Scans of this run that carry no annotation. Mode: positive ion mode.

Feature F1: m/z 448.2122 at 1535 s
142.0344 / 666, 145.0720 / 753, 162.0174 / 651, 166.0539 / 622, 250.9188 / 680, 273.1589 / 839, 274.0898 / 999, 285.8774 / 666, 310.6946 / 868, 330.8914 / 753, 349.8867 / 767, 351.9242 / 680, 375.6783 / 680, 384.1974 / 680, 404.2759 / 767, 413.9444 / 622, 419.8354 / 753, 421.5116 / 666, 427.8343 / 695, 428.1963 / 883, 438.3699 / 695, 442.4594 / 709

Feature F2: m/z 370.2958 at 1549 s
181.1572 / 326, 182.9494 / 385, 192.8813 / 326, 203.9551 / 533, 220.8705 / 348, 235.0970 / 281, 252.8693 / 444, 267.2139 / 370, 285.1250 / 289, 290.8921 / 400, 292.0905 / 281, 309.8788 / 289, 326.2217 / 326, 330.1156 / 444, 331.1208 / 326, 336.0709 / 296, 339.3853 / 311, 347.0252 / 281, 348.9355 / 289, 354.9098 / 326, 364.0764 / 311, 370.2960 / 999

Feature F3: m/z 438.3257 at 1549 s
97.9047 / 708, 212.0650 / 690, 259.0504 / 799, 279.1964 / 781, 339.9020 / 926, 340.9182 / 781, 354.8326 / 690, 360.8623 / 654, 368.8752 / 672, 369.2279 / 672, 369.8853 / 999, 372.9165 / 835, 375.2086 / 654, 378.8708 / 745, 390.8324 / 926, 392.0992 / 890, 407.0035 / 708, 414.8920 / 672, 415.1350 / 835, 415.8889 / 708, 420.2759 / 708, 435.7223 / 799

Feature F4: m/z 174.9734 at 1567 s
74.0950 / 302, 106.9646 / 396, 106.9913 / 483, 113.9585 / 208, 116.9712 / 282, 121.0098 / 342, 123.1144 / 282, 127.0371 / 161, 129.0260 / 288, 132.9700 / 215, 139.0336 / 268, 139.0687 / 275, 141.9537 / 188, 144.9904 / 342, 150.0182 / 194, 150.9720 / 174, 151.0160 / 248, 156.0345 / 275, 156.9635 / 510, 157.9611 / 349, 168.0223 / 208, 174.9696 / 999

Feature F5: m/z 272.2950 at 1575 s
119.0775 / 339, 165.0101 / 429, 174.9906 / 289, 185.1098 / 347, 198.9302 / 363, 200.9446 / 438, 203.0274 / 388, 214.9411 / 380, 219.9344 / 512, 221.9235 / 272, 232.9431 / 380, 233.8970 / 355, 234.9535 / 330, 239.9451 / 322, 244.9169 / 454, 245.2500 / 421, 250.9628 / 305, 262.9306 / 405, 269.9216 / 363, 270.1437 / 305, 270.2843 / 314, 272.2933 / 999

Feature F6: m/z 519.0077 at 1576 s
136.0626 / 341, 223.2615 / 384, 227.1077 / 512, 289.1545 / 359, 337.2854 / 350, 348.2075 / 359, 369.2542 / 444, 395.9906 / 538, 416.8703 / 487, 432.3124 / 384, 439.8531 / 341, 443.8028 / 410, 443.9285 / 470, 451.4784 / 572, 462.3017 / 341, 480.4738 / 452, 482.4921 / 350, 489.4926 / 675, 498.4952 / 999, 498.9948 / 538, 507.4886 / 931, 508.0244 / 546

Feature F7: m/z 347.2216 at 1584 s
109.0645 / 999, 123.0849 / 500, 211.1250 / 431, 216.1851 / 397, 232.0580 / 454, 260.9099 / 477, 265.1960 / 465, 267.9067 / 636, 273.7839 / 443, 279.1200 / 375, 293.1891 / 420, 300.6826 / 386, 305.8665 / 397, 306.9315 / 727, 308.9099 / 454, 321.9155 / 454, 323.9380 / 511, 330.3867 / 556, 337.3808 / 386, 338.9129 / 590, 342.2302 / 409, 345.1928 / 409

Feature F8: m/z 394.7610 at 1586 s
64.9497 / 348, 119.0797 / 412, 127.0485 / 403, 184.0833 / 367, 211.0064 / 522, 271.9189 / 394, 281.9007 / 568, 285.1619 / 449, 297.9064 / 431, 325.9559 / 449, 330.0974 / 367, 330.3974 / 348, 335.9140 / 440, 339.8578 / 641, 353.9678 / 367, 357.8541 / 541, 358.0535 / 431, 360.0240 / 467, 360.2052 / 449, 360.8735 / 449, 379.8757 / 559, 393.2102 / 999

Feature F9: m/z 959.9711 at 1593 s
397.2225 / 695, 442.4930 / 869, 468.3802 / 130, 686.9613 / 999, 689.6271 / 500, 743.2727 / 500, 797.6017 / 434, 799.6696 / 304, 819.6705 / 130, 831.6520 / 608, 843.7205 / 804, 863.1628 / 500, 876.6164 / 500, 878.0771 / 739, 894.6588 / 434, 896.6762 / 673, 910.8735 / 500, 911.6959 / 608

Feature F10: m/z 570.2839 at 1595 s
134.1031 / 356, 147.1223 / 325, 155.0182 / 500, 167.0960 / 303, 285.1419 / 295, 311.2525 / 280, 375.8946 / 394, 385.2674 / 999, 386.2643 / 401, 388.2854 / 386, 407.2403 / 310, 440.8051 / 295, 447.7793 / 416, 463.2306 / 325, 479.8234 / 310, 498.7133 / 318, 506.8324 / 340, 519.1769 / 348, 531.0466 / 303, 539.9919 / 333, 548.7883 / 363, 555.2354 / 356

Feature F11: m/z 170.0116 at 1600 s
110.0739 / 309, 117.9368 / 398, 118.9517 / 503, 128.9788 / 357, 130.0075 / 999, 130.1580 / 390, 134.9405 / 276, 142.0724 / 333, 145.9739 / 788, 145.9980 / 414, 146.0821 / 439, 147.0377 / 463, 152.9549 / 382, 154.9661 / 300, 161.8404 / 187

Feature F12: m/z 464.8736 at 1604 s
154.0516 / 681, 163.1102 / 605, 190.0939 / 787, 192.8702 / 711, 198.0967 / 787, 214.9471 / 847, 225.2209 / 681, 228.1428 / 772, 309.1055 / 847, 351.9243 / 696, 383.1303 / 605, 394.2755 / 681, 395.3897 / 605, 420.8547 / 999, 421.3362 / 636, 423.0195 / 847, 425.1693 / 605, 433.0738 / 636, 444.1342 / 605, 446.8622 / 620, 460.2052 / 711, 462.2037 / 681

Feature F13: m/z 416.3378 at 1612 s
137.0223 / 166, 150.0013 / 164, 151.1335 / 141, 184.0677 / 129, 192.9585 / 129, 215.1774 / 141, 263.9053 / 141, 300.0138 / 158, 302.1530 / 135, 321.8795 / 141, 331.3484 / 204, 332.1960 / 181, 333.4112 / 141, 343.1280 / 138, 344.1455 / 132, 345.1487 / 281, 348.0369 / 138, 352.8611 / 149, 366.9995 / 144, 389.8460 / 149, 402.1879 / 138, 416.3368 / 999

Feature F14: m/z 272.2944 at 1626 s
115.9135 / 148, 117.0530 / 121, 151.8162 / 136, 152.1594 / 157, 158.9253 / 133, 174.9932 / 154, 176.9319 / 127, 181.9742 / 145, 185.0747 / 109, 185.9115 / 139, 194.0760 / 148, 208.9203 / 115, 214.9149 / 115, 218.9300 / 118, 228.0766 / 145, 232.9249 / 139, 233.1374 / 163, 234.9504 / 109, 242.9170 / 115, 254.2844 / 142, 260.9097 / 166, 272.2950 / 999

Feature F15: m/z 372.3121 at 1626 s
46.9913 / 65, 90.9762 / 63, 144.1049 / 70, 146.1132 / 73, 177.1118 / 65, 185.0936 / 94, 198.9623 / 68, 311.8312 / 79, 313.2334 / 147, 314.2433 / 79, 324.6753 / 65, 325.0266 / 97, 331.8952 / 80, 333.1353 / 85, 336.9861 / 89, 347.0360 / 90, 348.3819 / 70, 348.6641 / 65, 355.2512 / 80, 358.8665 / 67, 370.1795 / 60, 372.3102 / 999

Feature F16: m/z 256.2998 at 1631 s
110.0927 / 185, 111.9680 / 234, 136.9875 / 220, 174.9093 / 203, 200.9223 / 185, 200.9505 / 203, 203.1070 / 347, 212.9259 / 306, 214.1201 / 185, 216.9315 / 239, 217.9341 / 185, 223.0954 / 239, 230.9266 / 261, 230.9659 / 220, 232.9343 / 216, 235.0513 / 234, 235.9535 / 387, 238.0361 / 194, 239.0711 / 207, 248.9511 / 207, 252.9474 / 230, 256.2998 / 999

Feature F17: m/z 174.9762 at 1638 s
89.0071 / 395, 117.9779 / 361, 125.9862 / 395, 131.9655 / 193, 133.8292 / 243, 133.9810 / 437, 134.9399 / 554, 135.0021 / 403, 138.0555 / 495, 138.9482 / 999, 141.9824 / 353, 148.0305 / 403, 153.1620 / 260, 156.9692 / 697, 157.0574 / 344, 158.0058 / 420, 158.9645 / 168, 159.8432 / 185, 159.9111 / 193, 160.9714 / 294, 171.9763 / 361, 173.0837 / 353

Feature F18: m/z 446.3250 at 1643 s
133.1008 / 166, 140.1613 / 214, 144.0988 / 174, 147.1172 / 214, 149.0433 / 210, 187.8169 / 156, 192.0590 / 166, 233.9244 / 217, 321.2127 / 221, 329.0756 / 188, 357.8726 / 174, 374.8500 / 206, 375.8516 / 174, 388.7238 / 177, 393.4820 / 257, 395.8482 / 174, 398.7534 / 174, 419.1632 / 275, 420.1857 / 188, 426.3342 / 170, 442.1873 / 232, 446.3255 / 999

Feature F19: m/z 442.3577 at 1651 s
135.1134 / 309, 163.0136 / 430, 180.1815 / 333, 273.9285 / 398, 276.9050 / 495, 286.8667 / 333, 310.8068 / 447, 318.8508 / 325, 332.3591 / 325, 337.1870 / 292, 338.9419 / 414, 343.8171 / 300, 374.1344 / 455, 374.8732 / 300, 381.2448 / 398, 397.4086 / 487, 397.8448 / 487, 419.1634 / 430, 419.2408 / 357, 434.3201 / 398, 440.3371 / 309, 442.3517 / 999

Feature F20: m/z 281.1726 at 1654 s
121.9896 / 171, 171.0588 / 533, 174.9695 / 187, 178.0180 / 245, 182.0734 / 167, 203.9322 / 155, 210.9543 / 171, 219.9315 / 171, 221.1393 / 179, 228.9814 / 155, 234.8956 / 171, 236.0031 / 159, 242.9062 / 167, 248.9414 / 175, 250.0941 / 268, 250.9219 / 241, 251.9403 / 194, 266.3108 / 187, 268.9098 / 210, 269.9118 / 198, 279.1576 / 210, 281.1719 / 999

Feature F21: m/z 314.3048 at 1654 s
72.9442 / 336, 73.1040 / 319, 100.0749 / 352, 109.9758 / 524, 176.8922 / 401, 199.0886 / 377, 205.0952 / 442, 253.8122 / 401, 258.1963 / 344, 259.8962 / 336, 260.8968 / 442, 269.9248 / 557, 271.9312 / 401, 287.0755 / 508, 293.0629 / 410, 294.9174 / 688, 296.1859 / 303, 296.2967 / 901, 296.9289 / 360, 298.9092 / 475, 309.8399 / 516, 314.3052 / 999

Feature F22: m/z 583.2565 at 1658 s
225.0992 / 81, 251.1208 / 145, 252.1154 / 94, 283.1035 / 133, 343.1278 / 859, 344.1331 / 183, 386.1370 / 99, 402.1838 / 116, 435.8590 / 80, 481.1888 / 82, 487.0192 / 80, 495.2080 / 397, 509.2172 / 146, 516.9317 / 77, 553.2056 / 95, 555.2399 / 106, 565.2473 / 149, 568.2391 / 120, 568.2974 / 81, 570.2140 / 97, 577.4080 / 77, 583.2551 / 999

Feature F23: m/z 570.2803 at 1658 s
98.9799 / 297, 106.0495 / 304, 133.0986 / 319, 134.9771 / 319, 159.1174 / 348, 161.1353 / 268, 167.0985 / 268, 175.1459 / 384, 195.1134 / 420, 209.1331 / 275, 227.1797 / 297, 338.8431 / 311, 358.9269 / 290, 377.0324 / 275, 385.2752 / 999, 461.8019 / 413, 477.6563 / 355, 495.9946 / 340, 498.3932 / 275, 502.5302 / 297, 524.8098 / 319, 568.3606 / 290

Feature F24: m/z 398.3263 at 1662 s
118.9865 / 89, 144.1068 / 95, 224.0945 / 89, 229.0599 / 90, 237.2224 / 119, 254.1072 / 90, 264.2448 / 95, 266.0743 / 94, 269.1906 / 89, 282.0077 / 100, 297.8790 / 90, 313.2134 / 97, 319.1945 / 114, 330.8610 / 89, 334.8727 / 102, 337.2086 / 89, 339.2242 / 99, 369.8625 / 100, 377.7821 / 115, 387.2751 / 94, 394.3665 / 100, 398.3234 / 999

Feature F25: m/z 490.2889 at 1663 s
131.0921 / 411, 142.0417 / 537, 155.0083 / 411, 163.0113 / 369, 184.0740 / 999, 192.9863 / 353, 287.9883 / 395, 310.0048 / 453, 311.0666 / 428, 312.9808 / 495, 315.2857 / 428, 330.1988 / 353, 346.0592 / 353, 388.8498 / 453, 401.8451 / 420, 413.7143 / 386, 417.8377 / 369, 446.8683 / 386, 459.2207 / 378, 474.7365 / 361, 477.0528 / 420, 490.2954 / 697

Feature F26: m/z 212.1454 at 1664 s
93.0669 / 343, 97.9598 / 375, 113.8802 / 312, 115.9714 / 319, 133.9764 / 319, 134.9425 / 475, 137.0783 / 393, 142.9869 / 356, 151.9849 / 425, 162.9909 / 325, 166.9341 / 431, 166.9521 / 362, 175.0144 / 356, 178.0075 / 300, 182.9090 / 293, 183.1027 / 293, 184.9613 / 999, 188.0325 / 281, 188.9634 / 343, 194.1359 / 425, 199.9595 / 337, 200.0973 / 306

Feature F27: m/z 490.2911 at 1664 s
82.9928 / 338, 124.9958 / 276, 184.0730 / 999, 185.0807 / 286, 222.9172 / 286, 245.1911 / 239, 318.9079 / 250, 358.3735 / 281, 359.8922 / 317, 365.1418 / 333, 383.1383 / 229, 389.1713 / 333, 422.7948 / 276, 447.5310 / 255, 452.8427 / 250, 453.3167 / 270, 459.2419 / 291, 476.7357 / 276, 477.5349 / 281, 478.3348 / 375, 482.8727 / 229, 490.2869 / 531

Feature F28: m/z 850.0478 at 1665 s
205.1467 / 405, 265.0017 / 468, 271.7577 / 378, 357.0159 / 333, 544.0656 / 297, 554.8183 / 342, 650.0714 / 324, 686.7792 / 279, 702.7120 / 423, 721.5117 / 351, 732.6533 / 324, 747.0183 / 405, 755.6736 / 297, 763.6533 / 432, 771.8848 / 315, 784.1700 / 459, 806.2624 / 369, 808.0042 / 999, 808.0479 / 513, 847.4503 / 378, 847.5256 / 306, 850.0452 / 495

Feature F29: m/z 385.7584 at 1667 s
104.1091 / 500, 144.0966 / 472, 166.0643 / 601, 172.9495 / 611, 202.1672 / 398, 251.1427 / 583, 273.8531 / 398, 281.8908 / 500, 293.1790 / 462, 311.1885 / 999, 312.1828 / 398, 313.2028 / 398, 314.1921 / 379, 327.8939 / 444, 331.2136 / 500, 332.1057 / 426, 339.8690 / 379, 346.8994 / 416, 347.9074 / 389, 365.1489 / 481, 367.1294 / 416, 383.3174 / 389

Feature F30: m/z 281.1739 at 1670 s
126.9654 / 171, 136.0371 / 124, 136.9384 / 502, 156.8899 / 225, 211.0322 / 100, 221.1480 / 254, 232.9248 / 148, 234.8985 / 189, 240.0247 / 349, 240.2651 / 266, 242.9200 / 266, 243.9283 / 349, 250.9344 / 201, 252.9132 / 248, 257.9471 / 260, 259.9597 / 148, 265.2992 / 225, 265.9279 / 236, 266.9406 / 307, 278.9004 / 219, 279.0930 / 242, 281.1699 / 999

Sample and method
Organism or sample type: Mus musculus
Instrument: maXis
Material: brain
Study: Autism MIA mouse model 20140808
Repository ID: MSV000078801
